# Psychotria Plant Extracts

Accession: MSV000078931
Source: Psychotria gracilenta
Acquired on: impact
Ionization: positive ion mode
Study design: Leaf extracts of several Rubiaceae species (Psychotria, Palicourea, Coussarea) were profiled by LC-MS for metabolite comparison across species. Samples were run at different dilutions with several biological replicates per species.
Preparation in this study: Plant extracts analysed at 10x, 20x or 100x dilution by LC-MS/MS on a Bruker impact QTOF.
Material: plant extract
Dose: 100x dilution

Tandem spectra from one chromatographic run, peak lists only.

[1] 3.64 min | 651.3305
133.0622[9%]|136.0765[30%]|201.1195[6%]|202.0819[15%]|220.0966[7%]|227.1744[17%]|
229.1138[6%]|246.1424[13%]|247.1094[26%]|248.1104[6%]|249.1585[10%]|265.1179[100%]|
266.1192[11%]|275.1035[11%]|293.1126[65%]|360.1912[6%]|388.1816[7%]|406.1953[16%]

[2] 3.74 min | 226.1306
97.8537[38%]|103.0577[28%]|123.0555[42%]|124.1109[30%]|129.0301[26%]|131.0637[26%]|
132.0613[100%]|141.0628[69%]|142.0698[28%]|145.0195[38%]|145.9221[22%]|147.0270[19%]|
155.1020[25%]|166.0615[31%]|187.0679[22%]|203.0486[39%]|223.0900[20%]

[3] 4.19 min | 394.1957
104.0500[6%]|110.0626[6%]|120.0806[23%]|121.0839[8%]|133.0613[12%]|141.1017[21%]|
142.0842[6%]|146.8225[6%]|156.1020[67%]|157.1004[8%]|158.1011[6%]|161.0850[5%]|
183.1143[8%]|184.0950[14%]|201.1232[100%]|202.1254[15%]|225.8055[5%]|266.1381[7%]

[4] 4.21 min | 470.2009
129.0509[16%]|130.0659[18%]|143.0717[25%]|144.0800[84%]|145.0845[30%]|158.0962[100%]|
160.0777[14%]|170.0944[13%]|171.1089[12%]|174.0919[15%]|184.0737[13%]|186.0908[97%]|
187.0914[12%]|204.1026[46%]|214.0860[33%]|254.1136[13%]|272.1302[46%]|290.1357[19%]

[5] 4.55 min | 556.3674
120.0798[23%]|121.0856[12%]|136.0732[17%]|159.0937[13%]|182.1258[18%]|183.1500[81%]|
185.1576[17%]|211.1429[100%]|212.1096[15%]|233.1498[16%]|296.2377[17%]|324.2269[21%]|
332.6516[13%]|336.1418[13%]|337.1278[14%]|393.2591[12%]|443.2897[15%]|539.7605[13%]

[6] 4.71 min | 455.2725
110.0794[8%]|130.1066[9%]|137.0758[12%]|147.1155[13%]|161.1004[8%]|183.1503[12%]|
199.1771[9%]|200.1864[10%]|207.0906[8%]|229.1540[100%]|230.1564[14%]|249.1618[10%]|
261.1272[9%]|324.7356[8%]|342.2287[10%]|367.6914[8%]|414.2459[9%]|427.1891[9%]

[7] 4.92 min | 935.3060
169.0035[12%]|177.0547[10%]|260.0599[11%]|262.1149[10%]|284.2526[11%]|320.0401[10%]|
334.2952[12%]|361.0906[34%]|361.2513[10%]|362.0832[10%]|379.0970[39%]|395.1530[10%]|
398.2013[10%]|429.2296[10%]|479.1509[100%]|480.1551[28%]|759.8467[11%]|919.2579[10%]

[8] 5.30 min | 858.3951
110.0774[9%]|163.0724[18%]|172.2088[9%]|185.0884[13%]|235.1125[15%]|245.0720[12%]|
245.1290[10%]|260.1248[100%]|261.1253[31%]|284.1520[10%]|351.1794[12%]|352.1861[13%]|
561.3125[11%]|598.7729[10%]|619.6104[12%]|672.2904[15%]|708.4058[14%]|721.3240[13%]

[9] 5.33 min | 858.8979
102.0514[12%]|181.0912[12%]|185.0551[12%]|185.0911[29%]|209.1353[12%]|242.1171[11%]|
246.0842[12%]|260.1248[100%]|261.1302[19%]|294.0265[11%]|302.1703[12%]|351.1736[18%]|
414.7531[12%]|471.2404[11%]|525.1721[12%]|561.1103[14%]|784.0228[12%]|789.9244[13%]

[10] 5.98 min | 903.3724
136.0713[13%]|138.0913[15%]|152.1099[14%]|177.0585[13%]|179.0701[20%]|180.1010[17%]|
181.1103[16%]|186.1013[13%]|208.0965[48%]|211.0955[17%]|222.1189[16%]|240.1230[100%]|
241.1243[22%]|308.1241[15%]|322.1448[14%]|340.1519[18%]|402.1761[22%]|403.1817[13%]

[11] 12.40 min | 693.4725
106.8480[6%]|135.0051[8%]|135.1208[9%]|184.8950[7%]|217.0838[6%]|270.9721[6%]|
289.9109[7%]|311.2842[7%]|340.1059[7%]|341.1968[8%]|358.1481[8%]|397.8435[7%]|
420.7075[6%]|425.1361[7%]|487.1087[7%]|577.2051[8%]|691.0925[8%]|693.4725[100%]

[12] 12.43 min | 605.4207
101.0653[5%]|200.8546[4%]|213.8501[5%]|265.9766[5%]|334.8088[6%]|387.1235[4%]|
420.9124[7%]|458.0509[6%]|460.1917[5%]|487.9050[4%]|605.4252[100%]

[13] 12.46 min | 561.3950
161.0271[6%]|238.9476[5%]|254.0828[5%]|261.2068[4%]|276.8518[5%]|279.2446[4%]|
358.1595[4%]|461.3017[4%]|478.5416[4%]|496.3859[4%]|519.2629[4%]|521.0604[4%]|
521.2694[5%]|530.9244[4%]|532.8293[5%]|535.9672[5%]|553.1091[4%]|561.3958[100%]

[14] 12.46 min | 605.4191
128.9555[13%]|137.0968[6%]|168.0654[7%]|179.0397[5%]|226.9557[6%]|252.8376[5%]|
252.8755[5%]|302.1663[6%]|307.1339[7%]|307.8598[6%]|308.8874[6%]|310.9125[7%]|
353.7548[6%]|450.6895[7%]|512.6534[5%]|563.0958[5%]|603.4030[10%]|605.4199[100%]

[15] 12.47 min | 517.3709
184.8869[7%]|203.9178[7%]|222.8130[6%]|243.7680[8%]|256.0695[6%]|262.8176[7%]|
264.9255[5%]|292.1790[6%]|317.0701[9%]|355.9481[5%]|366.3797[8%]|387.2716[7%]|
469.3430[9%]|477.2233[7%]|498.7922[7%]|514.3357[6%]|517.3667[100%]

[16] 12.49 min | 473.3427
121.0128[5%]|128.0663[5%]|173.0504[5%]|184.8948[5%]|203.1708[5%]|212.9888[5%]|
251.0523[6%]|258.1275[7%]|262.1240[6%]|281.8578[8%]|294.2371[5%]|299.1978[6%]|
301.9963[5%]|402.2816[6%]|403.1883[5%]|417.2441[5%]|452.8420[6%]|473.3449[100%]

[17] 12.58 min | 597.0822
215.1031[3%]|222.9230[2%]|226.9415[2%]|259.1234[2%]|265.2431[2%]|311.2931[4%]|
356.1434[2%]|358.4081[2%]|409.3588[2%]|416.2371[2%]|490.7792[3%]|492.1514[2%]|
527.0062[2%]|535.2164[2%]|595.0233[3%]|595.1398[2%]|595.3486[2%]|597.0847[100%]

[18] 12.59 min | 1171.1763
124.9260[2%]|216.9167[4%]|226.9509[4%]|301.1949[3%]|362.9133[3%]|420.8668[3%]|
431.2520[3%]|441.3081[3%]|498.8989[3%]|559.4086[3%]|562.7322[3%]|583.8805[3%]|
597.0856[100%]|598.0859[32%]|599.0934[12%]|601.0879[3%]|603.3150[3%]|904.7119[3%]

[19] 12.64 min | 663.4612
129.9882[5%]|158.9628[5%]|184.8911[5%]|197.0729[5%]|275.1194[5%]|285.0046[4%]|
287.7192[6%]|288.9359[8%]|298.1562[7%]|358.2236[5%]|365.2302[7%]|397.3477[4%]|
416.9279[5%]|431.2357[5%]|601.7227[5%]|627.2630[5%]|637.0610[5%]|663.4606[100%]

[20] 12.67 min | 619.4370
129.9903[4%]|149.0277[3%]|168.9865[4%]|173.0819[3%]|226.9495[3%]|234.0380[4%]|
259.0910[3%]|313.8917[4%]|378.2029[4%]|385.2177[4%]|511.2388[3%]|517.5856[4%]|
562.4719[3%]|595.5810[3%]|612.4611[4%]|617.4064[4%]|617.5019[3%]|619.4363[100%]

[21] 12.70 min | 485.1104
125.0549[22%]|139.0353[21%]|151.9723[15%]|171.0638[20%]|196.0262[17%]|241.0347[17%]|
345.1822[23%]|401.2086[24%]|468.2220[16%]|480.6855[18%]|483.2883[23%]|485.1159[100%]

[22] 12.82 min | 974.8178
158.9658[21%]|159.9629[11%]|186.1256[12%]|208.0883[12%]|226.9504[100%]|227.9671[9%]|
279.9632[12%]|294.9267[16%]|298.9137[9%]|303.6867[10%]|362.9291[14%]|427.1860[9%]|
430.9151[30%]|457.3131[10%]|528.0342[11%]|597.7543[9%]|634.9069[9%]|840.3817[8%]

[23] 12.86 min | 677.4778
158.9630[6%]|198.9634[6%]|200.9568[16%]|226.9540[14%]|251.2989[7%]|335.2638[6%]|
356.8050[7%]|371.1574[11%]|378.3313[6%]|405.8431[6%]|445.2221[6%]|454.8655[7%]|
562.6853[7%]|591.7802[7%]|613.6942[6%]|655.6766[7%]|655.8754[6%]|677.4808[100%]

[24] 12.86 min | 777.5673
134.0933[11%]|158.8374[12%]|189.0563[10%]|226.9428[14%]|265.9653[9%]|281.9219[8%]|
301.2193[9%]|353.0591[13%]|371.1692[17%]|372.8349[11%]|390.0224[12%]|430.9300[9%]|
439.1309[10%]|445.3103[10%]|521.2426[10%]|628.9192[11%]|743.0211[9%]|777.5724[100%]

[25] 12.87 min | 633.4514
112.8489[7%]|158.8976[9%]|158.9655[13%]|159.9632[6%]|201.0801[6%]|211.0013[7%]|
216.1817[8%]|226.9509[50%]|227.1898[6%]|347.1714[6%]|365.1086[6%]|376.3480[9%]|
517.4190[7%]|550.6594[7%]|585.5413[7%]|604.1418[7%]|630.8273[10%]|633.4570[100%]

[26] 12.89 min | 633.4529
158.9662[19%]|226.9519[29%]|246.0980[5%]|304.1589[5%]|318.3544[6%]|347.2825[6%]|
353.2609[5%]|413.8409[5%]|446.1168[5%]|515.3293[6%]|554.6315[5%]|555.3019[7%]|
562.3358[6%]|564.6886[6%]|583.7171[6%]|617.4418[6%]|631.3947[6%]|633.4548[100%]

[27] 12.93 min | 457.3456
181.0800[9%]|181.1175[7%]|189.8670[11%]|230.9186[9%]|276.0740[8%]|313.2611[8%]|
314.2658[7%]|345.8632[12%]|377.8355[13%]|396.2650[10%]|410.7087[7%]|417.3096[9%]|
419.9443[7%]|427.4372[7%]|455.3236[8%]|457.3491[100%]

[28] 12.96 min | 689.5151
138.0749[15%]|184.8869[9%]|200.9432[11%]|231.0850[10%]|265.9598[9%]|268.8467[10%]|
287.1825[10%]|351.1989[9%]|362.8414[10%]|375.1593[12%]|383.1777[10%]|404.9146[13%]|
624.5886[11%]|666.6583[9%]|686.4403[14%]|686.9547[9%]|687.4439[12%]|689.5176[100%]

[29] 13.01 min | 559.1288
116.0297[4%]|158.9603[4%]|171.1031[4%]|216.9205[4%]|282.2795[4%]|285.0147[4%]|
348.1659[5%]|357.1455[4%]|358.0730[6%]|387.2522[4%]|412.4614[4%]|435.2873[4%]|
456.8499[4%]|458.2505[4%]|520.8335[5%]|537.2998[5%]|557.4240[6%]|559.1317[100%]

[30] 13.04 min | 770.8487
112.9504[11%]|158.9647[49%]|162.9194[12%]|188.1434[9%]|226.9514[100%]|228.9583[11%]|
250.0479[11%]|298.9197[10%]|335.2711[8%]|343.1005[12%]|362.9320[35%]|364.8881[9%]|
499.8822[8%]|503.2252[8%]|515.8674[10%]|565.3465[11%]|650.3922[10%]|706.5190[8%]

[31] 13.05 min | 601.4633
105.8731[8%]|125.0484[12%]|158.9611[16%]|169.0526[8%]|178.9999[8%]|182.9760[10%]|
195.9903[8%]|211.0968[9%]|226.9555[22%]|320.8488[8%]|321.1376[8%]|329.2344[10%]|
362.9290[10%]|469.3347[9%]|471.2122[9%]|569.3143[8%]|599.8495[9%]|601.4637[100%]

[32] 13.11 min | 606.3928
111.9687[8%]|120.9821[10%]|144.0812[10%]|166.0894[16%]|200.9441[9%]|226.9406[10%]|
336.9486[8%]|418.6721[9%]|428.1363[9%]|467.3005[9%]|545.4860[8%]|574.8682[8%]|
576.9077[10%]|588.3701[8%]|603.4446[100%]|604.4493[69%]|604.6833[9%]|606.3924[41%]

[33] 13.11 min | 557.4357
146.0829[6%]|184.8920[7%]|287.1516[6%]|301.0838[6%]|301.2090[100%]|302.2089[15%]|
303.2062[7%]|315.1636[7%]|319.8185[7%]|325.1797[6%]|389.1060[6%]|436.1421[8%]|
445.3721[6%]|452.4522[6%]|522.4596[7%]|555.3945[6%]|555.4814[6%]|557.4340[55%]

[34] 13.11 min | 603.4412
138.1004[6%]|158.9725[7%]|195.0019[6%]|221.1313[7%]|225.0164[6%]|240.2472[6%]|
249.1196[6%]|302.2171[6%]|403.2840[7%]|404.2678[7%]|428.3175[6%]|433.1669[6%]|
438.2394[6%]|570.3676[7%]|600.3208[7%]|601.2965[6%]|601.4560[13%]|603.4412[100%]

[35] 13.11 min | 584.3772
185.0760[6%]|285.1047[5%]|286.1475[6%]|301.2127[13%]|303.2063[6%]|329.2376[7%]|
472.3824[5%]|537.9446[8%]|538.7805[6%]|547.8360[5%]|548.8520[6%]|549.3650[5%]|
569.5312[8%]|574.2003[8%]|582.0580[6%]|582.2789[5%]|582.3558[5%]|584.3774[100%]

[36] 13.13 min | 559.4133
166.1411[6%]|216.9256[6%]|226.9468[5%]|227.0517[5%]|241.7710[5%]|244.8819[5%]|
267.8329[6%]|301.2154[26%]|389.1070[5%]|393.9825[6%]|413.3390[6%]|469.9082[6%]|
470.2361[8%]|481.4458[5%]|525.3536[5%]|547.5997[6%]|549.2217[5%]|559.4163[100%]

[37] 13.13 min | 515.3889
128.9465[4%]|172.1147[4%]|227.1477[5%]|233.9622[4%]|239.2277[4%]|311.0952[4%]|
330.2318[5%]|353.3118[5%]|372.0474[5%]|417.3994[4%]|431.2935[5%]|454.2119[5%]|
501.3560[4%]|506.1133[4%]|513.2737[6%]|513.4100[36%]|513.6049[5%]|515.3929[100%]

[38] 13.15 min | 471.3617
129.9872[15%]|172.1160[6%]|184.7869[5%]|256.0633[7%]|311.3023[6%]|357.2599[5%]|
376.1973[9%]|381.3257[8%]|394.9391[5%]|402.7895[6%]|419.4757[6%]|468.4640[5%]|
469.2483[5%]|469.3895[22%]|471.3652[100%]

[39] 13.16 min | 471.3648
129.9893[8%]|130.9864[3%]|135.0308[5%]|154.9734[3%]|158.9610[3%]|173.1208[3%]|
299.1575[4%]|321.7731[5%]|334.6849[3%]|346.3786[3%]|366.2126[3%]|370.7783[3%]|
386.7046[3%]|423.3086[3%]|456.4124[5%]|468.2535[3%]|469.3827[21%]|471.3648[100%]

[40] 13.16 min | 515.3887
106.9552[6%]|107.9682[13%]|108.9486[7%]|122.0950[9%]|128.9534[6%]|135.0030[6%]|
275.2517[6%]|283.2538[5%]|299.1265[5%]|348.1848[6%]|353.8827[5%]|404.3533[5%]|
417.1844[6%]|421.2473[5%]|426.2620[5%]|448.3820[5%]|513.4141[28%]|515.3927[100%]

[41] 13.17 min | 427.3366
158.9652[3%]|184.8818[3%]|196.2107[5%]|272.1500[3%]|311.2977[6%]|330.7858[3%]|
335.1839[3%]|343.6688[4%]|359.1400[4%]|360.1063[4%]|362.3305[4%]|371.1511[4%]|
375.3798[5%]|384.0828[3%]|399.9948[4%]|412.3124[4%]|425.3720[3%]|427.3369[100%]

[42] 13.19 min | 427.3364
137.1460[5%]|148.9334[5%]|156.9893[5%]|158.9628[6%]|158.9882[5%]|226.9501[6%]|
246.9609[5%]|254.2388[5%]|287.1174[5%]|304.3782[9%]|311.3110[5%]|319.8803[7%]|
324.1231[6%]|385.2384[6%]|425.3617[11%]|427.3403[100%]

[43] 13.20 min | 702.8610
97.1052[9%]|116.8503[11%]|139.0710[9%]|158.9635[75%]|214.0453[11%]|223.0690[11%]|
226.9525[100%]|227.9542[9%]|228.9622[11%]|230.9343[13%]|294.9456[27%]|352.8502[12%]|
362.9298[32%]|409.1744[9%]|498.8643[10%]|669.4532[14%]|669.9271[9%]|671.4424[11%]

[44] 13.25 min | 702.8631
117.0908[6%]|149.9717[6%]|158.9613[13%]|226.8531[8%]|226.9504[100%]|227.9509[11%]|
309.2679[5%]|311.2837[5%]|320.8548[5%]|362.9229[10%]|363.9255[7%]|388.8466[6%]|
498.9019[6%]|655.6029[6%]|670.4442[5%]|672.3987[6%]|698.7139[5%]|699.4875[6%]

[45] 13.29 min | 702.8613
113.0579[6%]|125.0948[6%]|158.9637[32%]|218.9317[6%]|226.9506[100%]|279.2838[5%]|
294.9267[9%]|313.9829[5%]|329.2549[8%]|362.9241[13%]|367.2020[6%]|401.2558[7%]|
430.9048[8%]|573.3275[5%]|634.8807[6%]|670.8926[7%]|699.9584[8%]|700.4840[12%]

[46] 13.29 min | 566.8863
122.1010[14%]|140.0908[10%]|153.9931[11%]|155.0718[13%]|158.8896[9%]|158.9649[100%]|
158.9946[14%]|159.9625[9%]|226.9497[87%]|227.9546[8%]|247.9397[9%]|282.2757[14%]|
283.2726[9%]|299.3055[21%]|311.3119[12%]|359.1385[9%]|498.2531[9%]|503.3351[9%]

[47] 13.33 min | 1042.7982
147.1846[10%]|158.9620[18%]|217.1895[8%]|226.9515[100%]|291.0864[8%]|301.2136[8%]|
347.9430[8%]|362.9251[41%]|363.0122[8%]|364.9259[9%]|430.9171[40%]|431.9273[15%]|
459.9562[8%]|498.9084[35%]|499.9293[8%]|566.8793[12%]|635.8557[8%]|838.8599[13%]

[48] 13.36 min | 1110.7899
158.9663[29%]|200.9536[12%]|226.9512[100%]|228.9607[10%]|240.9832[8%]|301.1647[9%]|
328.1166[11%]|362.9265[44%]|424.1942[9%]|430.9149[53%]|498.9018[16%]|503.2219[8%]|
511.9162[9%]|522.1439[8%]|566.8885[13%]|634.8752[12%]|702.9117[11%]|770.8658[12%]

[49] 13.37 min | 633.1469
129.9883[5%]|158.9637[37%]|172.8834[4%]|186.8109[5%]|218.0911[4%]|225.0380[5%]|
226.9499[69%]|227.0159[5%]|228.9512[9%]|230.9280[5%]|292.9305[5%]|334.9287[6%]|
434.3455[5%]|542.5631[5%]|544.0569[5%]|608.7493[5%]|630.1329[5%]|633.1519[100%]

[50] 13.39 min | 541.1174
107.9682[7%]|135.0006[7%]|158.9703[6%]|200.8968[6%]|200.9530[8%]|221.0905[8%]|
226.0543[7%]|226.9507[6%]|242.1024[7%]|282.2763[6%]|284.0514[10%]|292.8738[6%]|
299.0609[7%]|328.9673[7%]|511.3164[6%]|539.3412[7%]|539.4059[7%]|541.1204[100%]

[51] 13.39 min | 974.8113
129.9860[8%]|158.9624[26%]|226.9528[100%]|228.9482[7%]|294.9374[11%]|304.9789[7%]|
358.9550[7%]|362.9241[42%]|369.1816[8%]|430.9158[41%]|498.8966[18%]|508.9519[7%]|
527.4088[8%]|566.8917[8%]|651.8805[7%]|736.1689[7%]|770.8502[8%]|826.3641[7%]

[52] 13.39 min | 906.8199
131.9951[6%]|158.9630[14%]|214.1907[6%]|226.9512[100%]|227.9597[10%]|291.9038[7%]|
294.9395[13%]|362.8646[6%]|362.9229[32%]|363.9346[6%]|379.9242[7%]|429.2900[6%]|
429.8566[6%]|430.9173[28%]|431.9141[6%]|434.8907[8%]|465.2234[7%]|498.9006[7%]

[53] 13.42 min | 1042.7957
134.8758[11%]|158.9644[39%]|203.0550[14%]|221.9406[11%]|226.9505[100%]|242.9311[14%]|
286.9435[11%]|294.9357[21%]|362.9236[60%]|363.9232[30%]|430.9129[65%]|431.9280[13%]|
432.9197[19%]|497.3314[16%]|498.9050[32%]|566.8732[17%]|634.8549[27%]|702.8632[19%]

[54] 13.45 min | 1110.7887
158.9611[27%]|190.9740[7%]|214.2430[8%]|226.9489[100%]|227.9498[7%]|294.9373[11%]|
296.9443[8%]|359.8792[8%]|362.9258[33%]|362.9706[8%]|378.1957[7%]|430.9142[27%]|
477.0017[10%]|498.9041[19%]|567.8931[8%]|605.8943[8%]|702.8697[14%]|770.8655[9%]
